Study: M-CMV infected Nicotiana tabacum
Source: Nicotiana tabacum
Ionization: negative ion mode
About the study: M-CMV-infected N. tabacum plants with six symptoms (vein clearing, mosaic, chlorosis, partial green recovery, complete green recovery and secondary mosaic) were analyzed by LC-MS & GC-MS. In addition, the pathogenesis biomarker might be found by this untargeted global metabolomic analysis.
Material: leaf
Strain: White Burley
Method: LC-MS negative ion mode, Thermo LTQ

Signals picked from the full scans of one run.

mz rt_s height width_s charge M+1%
313.1 83 8.3e2 4 - -
321.2 83 8.2e2 2 - -
423.3 83 8.2e2 3 1 35
365.3 83 7.9e2 2 - -
273.0 83 6.2e2 4 - -
350.6 83 5.7e2 3 - -
344.1 84 3.9e3 2 1 22
250.8 84 3.2e3 2 - -
236.3 84 1.8e3 3 - -
222.2 84 1.6e3 8 - -
320.1 84 6.5e2 2 - -
248.1 84 6.3e2 3 - -
220.1 84 1.3e3 4 - -
319.3 84 7.7e2 3 - -
324.2 84 7.1e2 4 - -
96.3 85 1.1e3 5 - -
316.1 85 5.2e2 6 - -
192.9 85 3.8e3 33 - -
323.2 85 1.2e3 4 - -
257.1 85 9.9e2 4 - -
439.2 85 8.5e2 2 1 27
359.2 85 6.2e2 3 - -
325.2 85 5.2e2 7 - -
235.0 86 2.2e3 2 - -
437.2 86 2.0e3 2 1 27
302.0 86 1.3e3 2 - -
240.1 86 9.3e2 3 - -
303.2 86 5.8e2 12 - -
210.1 86 1.1e3 2 - -
140.1 86 5.9e2 49 - -
293.1 87 2.7e3 3 - -
421.3 87 2.5e3 2 1 19
382.2 87 1.8e3 3 - -
388.4 87 6.9e2 5 - -
376.1 87 6.3e2 2 - -
474.4 87 6.1e2 2 - -
326.4 87 6.0e2 3 - -
386.1 87 1.8e3 3 1 31
421.1 87 1.3e3 3 1 37
665.2 87 9.6e2 3 - -
459.3 87 6.5e2 2 - -
405.2 87 6.1e2 6 - -
371.2 87 6.0e2 2 - -
384.2 87 5.3e2 3 - -
402.0 87 5.2e2 3 - -
433.1 88 4.2e3 2 1 21
343.1 88 1.6e3 2 - -
459.9 88 1.1e3 3 1 35
271.0 88 8.2e2 4 - -
387.0 88 7.6e2 3 - -
327.0 88 7.0e2 2 - -
236.4 88 1.7e3 2 - -
277.1 88 7.5e2 5 - -
258.1 89 2.5e3 3 - -
301.1 89 1.0e3 3 - -
353.1 89 1.9e3 2 - -
290.1 89 5.4e2 3 - -
500.2 90 1.2e3 3 - -
293.0 90 2.3e3 2 - -
285.1 90 1.7e3 2 - -
316.4 90 6.5e2 3 - -
515.2 91 2.3e3 2 1 25
245.1 91 2.1e3 2 - -
335.2 91 1.5e3 2 - -
96.2 91 1.3e3 4 - -
239.1 91 1.3e3 4 - -
188.1 91 1.0e3 3 - -
373.2 91 5.8e2 3 - -
307.0 91 5.4e2 4 - -
90.2 91 2.4e3 4 - -
309.0 92 9.6e2 3 - -
383.1 92 6.9e2 3 - -
444.3 92 5.7e2 3 - -
523.1 92 5.1e2 2 - -
267.1 92 4.5e3 3 - -
501.3 92 4.2e3 2 1 23
250.2 92 2.0e3 4 - -
367.1 92 7.7e2 2 - -
86.3 93 1.1e3 12 - -
378.2 93 5.5e2 5 - -
111.2 93 1.9e3 7 - -
343.2 93 1.1e3 2 - -
359.2 93 8.1e2 3 - -
382.2 94 1.3e3 3 - -
727.2 94 1.3e3 2 1 44
419.1 94 2.8e3 2 1 24
377.2 94 1.2e3 3 - -
469.2 94 9.3e2 4 1 44
238.0 94 8.8e2 3 - -
302.3 94 7.0e2 3 - -
481.3 94 6.4e2 2 - -
138.0 95 3.5e3 4 - -
430.9 95 2.8e3 2 - -
827.1 95 1.2e3 3 1 31
223.9 95 1.0e3 3 - -
472.7 95 5.9e2 2 - -
250.9 95 2.4e3 3 - -
971.6 95 1.5e3 2 1 45
314.2 95 5.0e2 9 - -
332.0 96 9.0e2 3 - -
